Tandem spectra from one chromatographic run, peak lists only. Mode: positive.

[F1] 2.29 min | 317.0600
299.151 = 100; 271.052 = 87; 289.093 = 47; 298.167 = 19; 256.168 = 16; 300.125 = 14; 196.973 = 11; 155.082 = 10; 285.103 = 10; 254.227 = 8; 273.245 = 8; 218.987 = 6; 272.109 = 6; 258.032 = 6; 255.096 = 6; 123.105 = 5; 281.259 = 5; 269.929 = 5; 244.157 = 4; 225.014 = 4; 167.217 = 4; 129.059 = 4; 305.675 = 3; 307.735 = 3; 260.004 = 3; 169.190 = 3; 165.198 = 3; 214.199 = 2

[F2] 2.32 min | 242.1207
224.087 = 100; 225.056 = 99; 208.075 = 44; 150.058 = 44; 196.100 = 23; 182.109 = 18; 223.070 = 18; 150.997 = 16; 207.030 = 14; 206.117 = 12; 141.070 = 10; 210.157 = 9; 200.172 = 9; 197.203 = 8; 195.190 = 8; 180.124 = 7; 198.174 = 6; 178.175 = 6; 139.911 = 6; 132.015 = 5; 199.198 = 5; 183.177 = 5; 166.178 = 4; 205.086 = 4; 214.189 = 4; 126.122 = 4; 188.109 = 4; 167.999 = 4

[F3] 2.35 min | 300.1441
283.192 = 100; 282.235 = 39; 256.205 = 11; 268.088 = 7; 254.199 = 6; 272.258 = 5; 168.113 = 4; 215.241 = 4; 244.030 = 4; 266.227 = 3; 211.133 = 3; 167.153 = 3; 265.256 = 3; 198.189 = 3; 281.066 = 3; 242.144 = 2; 178.976 = 2; 285.147 = 2; 114.015 = 2; 264.201 = 2; 241.174 = 2; 209.057 = 2; 207.842 = 2; 236.063 = 2; 193.100 = 2; 148.027 = 2; 118.116 = 2; 247.295 = 2

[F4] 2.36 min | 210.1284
192.096 = 100; 193.102 = 45; 191.090 = 27; 150.085 = 16; 151.092 = 8; 149.079 = 5; 164.123 = 4; 163.117 = 4; 160.111 = 3; 159.107 = 2; 147.115 = 2; 178.121 = 2; 148.106 = 2; 146.112 = 1; 136.106 = 1; 137.112 = 1; 149.111 = 1; 164.141 = 1

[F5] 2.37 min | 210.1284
192.079 = 100; 193.064 = 52; 191.057 = 27

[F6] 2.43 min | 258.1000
104.056 = 100; 117.014 = 60; 211.212 = 59; 239.251 = 24; 240.231 = 21; 241.237 = 10; 117.994 = 7; 198.217 = 2; 214.042 = 2; 199.035 = 2; 223.208 = 2; 182.059 = 1; 160.156 = 1; 230.122 = 1; 226.094 = 1

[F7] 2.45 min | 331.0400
287.055 = 100; 269.045 = 45; 225.055 = 45; 186.058 = 44; 145.104 = 26; 243.065 = 13; 207.044 = 12; 251.034 = 10; 181.065 = 5; 258.098 = 4; 271.024 = 4; 187.060 = 4

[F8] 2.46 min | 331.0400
287.035 = 100; 313.186 = 19; 269.061 = 12; 186.016 = 9; 314.122 = 7; 203.143 = 7; 271.184 = 7; 207.071 = 6; 299.137 = 6; 303.314 = 5; 285.331 = 5; 224.985 = 5; 252.991 = 4; 275.168 = 3; 288.008 = 3; 243.191 = 2; 254.980 = 2; 227.234 = 2; 273.267 = 2; 258.164 = 2; 269.948 = 2; 208.089 = 2; 272.164 = 2; 191.001 = 2; 186.983 = 2; 211.127 = 2; 298.201 = 2; 229.259 = 2

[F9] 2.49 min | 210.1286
192.096 = 100; 193.102 = 46; 191.090 = 28; 150.085 = 17; 210.127 = 11; 151.092 = 8; 146.019 = 4; 149.079 = 4; 164.123 = 3; 163.118 = 3; 148.106 = 2; 136.106 = 2; 147.116 = 2; 147.101 = 1; 173.080 = 1

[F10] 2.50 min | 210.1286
192.070 = 100; 193.068 = 50; 191.091 = 31; 193.862 = 1

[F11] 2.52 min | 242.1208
160.030 = 100; 224.283 = 70; 225.232 = 60; 183.142 = 22; 208.092 = 22; 147.035 = 21; 199.979 = 18; 164.900 = 18; 210.116 = 14; 210.945 = 13; 182.014 = 13; 184.108 = 12; 170.164 = 10; 160.977 = 8; 158.963 = 7; 95.079 = 7; 184.906 = 6; 112.989 = 6; 181.012 = 5; 207.260 = 5; 212.158 = 5; 128.898 = 5; 199.020 = 4; 213.045 = 4; 121.095 = 4; 197.886 = 4; 126.027 = 3; 138.916 = 3

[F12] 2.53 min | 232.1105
214.001 = 100; 215.010 = 96; 172.973 = 24; 95.977 = 14; 186.068 = 10; 97.021 = 7; 100.988 = 6; 171.977 = 6; 188.210 = 5; 149.888 = 5; 139.962 = 5; 85.066 = 5; 204.126 = 4; 213.239 = 3; 200.032 = 2; 189.992 = 2; 176.116 = 2; 187.060 = 2; 217.099 = 2; 224.272 = 2; 71.034 = 2; 216.051 = 2; 134.874 = 2; 155.139 = 1; 174.145 = 1; 169.150 = 1; 108.018 = 1; 184.959 = 1

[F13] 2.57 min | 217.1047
199.011 = 100; 172.994 = 27; 189.110 = 24; 170.994 = 20; 158.006 = 19; 99.016 = 18; 143.113 = 14; 144.095 = 13; 112.938 = 13; 199.941 = 11; 132.045 = 9; 135.071 = 9; 155.068 = 8; 187.015 = 7; 123.094 = 6; 176.094 = 6; 147.139 = 6; 114.090 = 5; 87.122 = 5; 139.048 = 5; 96.868 = 4; 185.140 = 4; 125.100 = 3; 183.153 = 3; 203.079 = 3; 63.096 = 3; 157.082 = 3; 117.020 = 2

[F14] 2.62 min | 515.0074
186.995 = 100; 268.999 = 50; 104.992 = 34; 268.918 = 2

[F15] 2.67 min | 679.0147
268.999 = 100; 186.995 = 48; 104.992 = 12; 350.918 = 6; 268.919 = 3; 351.003 = 2; 128.953 = 1

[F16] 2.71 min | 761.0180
596.887 = 100; 678.898 = 49; 514.927 = 21; 432.917 = 9; 595.242 = 3; 677.566 = 1

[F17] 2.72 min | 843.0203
678.913 = 100; 760.860 = 43; 514.883 = 31; 596.859 = 10; 677.863 = 8; 432.879 = 3; 759.640 = 2

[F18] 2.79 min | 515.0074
186.996 = 100; 268.999 = 49; 104.992 = 34; 268.918 = 2

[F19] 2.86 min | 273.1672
255.142 = 100; 227.243 = 43; 132.985 = 41; 231.041 = 24; 191.172 = 24; 256.200 = 22; 188.996 = 21; 175.048 = 20; 241.087 = 16; 205.043 = 16; 212.169 = 15; 140.918 = 14; 133.984 = 13; 198.167 = 13; 103.047 = 13; 86.115 = 13; 217.104 = 12; 160.969 = 12; 213.040 = 12; 146.974 = 11; 242.999 = 11; 178.987 = 9; 199.098 = 8; 173.101 = 6; 245.153 = 6; 153.129 = 6; 157.088 = 6; 196.138 = 5

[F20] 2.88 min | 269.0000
104.992 = 100; 186.995 = 29; 186.912 = 11; 128.954 = 2; 181.084 = 1

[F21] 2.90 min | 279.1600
149.023 = 100; 279.156 = 98; 229.924 = 17; 180.904 = 11; 120.966 = 10; 239.921 = 8; 172.956 = 5

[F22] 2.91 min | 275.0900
125.057 = 100; 173.024 = 26; 128.953 = 20; 143.068 = 17; 275.093 = 12; 234.917 = 3; 162.089 = 3; 117.010 = 2; 265.990 = 2; 233.117 = 2; 160.083 = 2; 201.091 = 2; 243.018 = 1

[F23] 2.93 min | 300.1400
283.103 = 100; 282.175 = 32; 241.129 = 24; 211.774 = 9; 199.025 = 7; 200.245 = 7; 254.206 = 6; 132.149 = 6; 227.230 = 5; 281.232 = 5; 259.208 = 5; 239.945 = 5; 272.269 = 5; 106.126 = 5; 226.132 = 4; 284.128 = 4; 168.024 = 4; 170.070 = 3; 268.082 = 3; 218.974 = 3; 128.932 = 3; 140.908 = 3; 133.012 = 3; 195.028 = 3; 123.020 = 3; 220.180 = 2; 167.100 = 2; 210.179 = 2

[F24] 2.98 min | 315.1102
255.177 = 100; 256.177 = 42; 297.088 = 36; 254.240 = 31; 164.895 = 30; 85.025 = 23; 269.216 = 19; 283.105 = 14; 227.027 = 13; 195.162 = 12; 187.215 = 11; 298.186 = 10; 279.144 = 9; 211.112 = 6; 153.070 = 5; 241.258 = 5; 135.123 = 4; 270.321 = 4; 171.111 = 3; 251.268 = 3; 287.295 = 3; 154.077 = 3; 228.014 = 3; 86.061 = 3; 137.934 = 2; 271.284 = 2; 213.231 = 2; 183.086 = 2

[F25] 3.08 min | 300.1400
283.104 = 100; 282.142 = 50; 268.199 = 11; 254.254 = 9; 167.094 = 8; 124.054 = 7; 242.119 = 6; 122.955 = 6; 258.086 = 5; 211.031 = 4; 243.275 = 4; 203.224 = 4; 223.079 = 4; 259.059 = 4; 161.173 = 4; 210.266 = 4; 251.263 = 4; 256.005 = 4; 255.249 = 3; 269.225 = 3; 246.109 = 3; 237.113 = 3; 198.149 = 3; 164.884 = 3; 264.101 = 3; 137.020 = 3; 212.089 = 3; 161.995 = 3

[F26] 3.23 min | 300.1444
283.241 = 100; 282.155 = 36; 240.134 = 15; 241.229 = 14; 168.114 = 9; 99.039 = 9; 203.155 = 9; 137.064 = 8; 268.156 = 8; 132.134 = 7; 257.909 = 7; 165.136 = 6; 263.715 = 6; 256.099 = 6; 223.886 = 5; 254.315 = 5; 223.110 = 5; 226.163 = 4; 284.161 = 4; 196.188 = 4; 180.866 = 4; 227.253 = 3; 176.103 = 3; 222.100 = 3; 180.061 = 3; 137.864 = 3; 198.007 = 3; 255.102 = 3

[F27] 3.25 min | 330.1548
207.049 = 100; 270.190 = 41; 312.110 = 36; 185.883 = 28; 313.018 = 25; 269.283 = 17; 271.061 = 17; 272.064 = 15; 145.003 = 12; 286.928 = 11; 295.142 = 9; 302.238 = 8; 167.167 = 7; 85.031 = 6; 253.856 = 6; 255.059 = 5; 293.986 = 5; 228.094 = 5; 243.189 = 4; 165.159 = 4; 259.268 = 3; 151.093 = 3; 253.029 = 3; 311.018 = 3; 180.967 = 3; 238.101 = 3; 134.994 = 3; 199.109 = 3

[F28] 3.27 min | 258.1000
241.132 = 100; 240.257 = 57; 98.917 = 29; 213.206 = 24; 217.014 = 18; 226.090 = 17; 165.128 = 16; 183.163 = 15; 172.098 = 12; 195.224 = 12; 186.182 = 12; 85.066 = 10; 210.102 = 10; 222.118 = 10; 168.095 = 9; 150.089 = 8; 229.141 = 8; 211.249 = 7; 81.113 = 7; 173.017 = 7; 129.016 = 7; 214.100 = 6; 215.013 = 6; 184.110 = 6; 199.125 = 5; 170.091 = 4; 101.102 = 3; 104.109 = 3

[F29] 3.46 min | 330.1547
207.025 = 100; 271.169 = 99; 313.208 = 42; 186.053 = 36; 270.113 = 24; 272.179 = 20; 85.060 = 20; 312.162 = 17; 268.197 = 14; 145.142 = 14; 284.274 = 9; 169.143 = 8; 258.185 = 8; 269.165 = 7; 295.293 = 7; 187.159 = 6; 253.093 = 6; 311.384 = 6; 244.913 = 6; 213.021 = 6; 302.741 = 5; 273.023 = 5; 287.089 = 5; 283.048 = 5; 165.011 = 4; 254.045 = 4; 259.199 = 4; 288.945 = 3

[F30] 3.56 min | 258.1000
240.136 = 100; 241.067 = 94; 226.123 = 37; 127.978 = 30; 216.244 = 21; 230.177 = 20; 165.094 = 19; 199.067 = 17; 243.219 = 16; 217.173 = 16; 215.239 = 11; 139.075 = 10; 212.222 = 9; 225.127 = 9; 200.257 = 9; 84.091 = 7; 98.988 = 7; 138.130 = 7; 184.106 = 6; 214.087 = 6; 122.986 = 5; 81.101 = 5; 182.181 = 5; 186.094 = 5; 234.948 = 5; 154.999 = 4; 164.084 = 4; 231.086 = 4

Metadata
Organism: Homo sapiens
Acquired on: LTQ Velos ETD
Preparation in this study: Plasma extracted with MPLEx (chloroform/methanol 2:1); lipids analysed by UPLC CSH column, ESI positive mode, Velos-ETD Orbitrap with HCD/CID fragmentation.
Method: LC-MS/MS lipidomics, positive mode
Material: blood plasma
Clinical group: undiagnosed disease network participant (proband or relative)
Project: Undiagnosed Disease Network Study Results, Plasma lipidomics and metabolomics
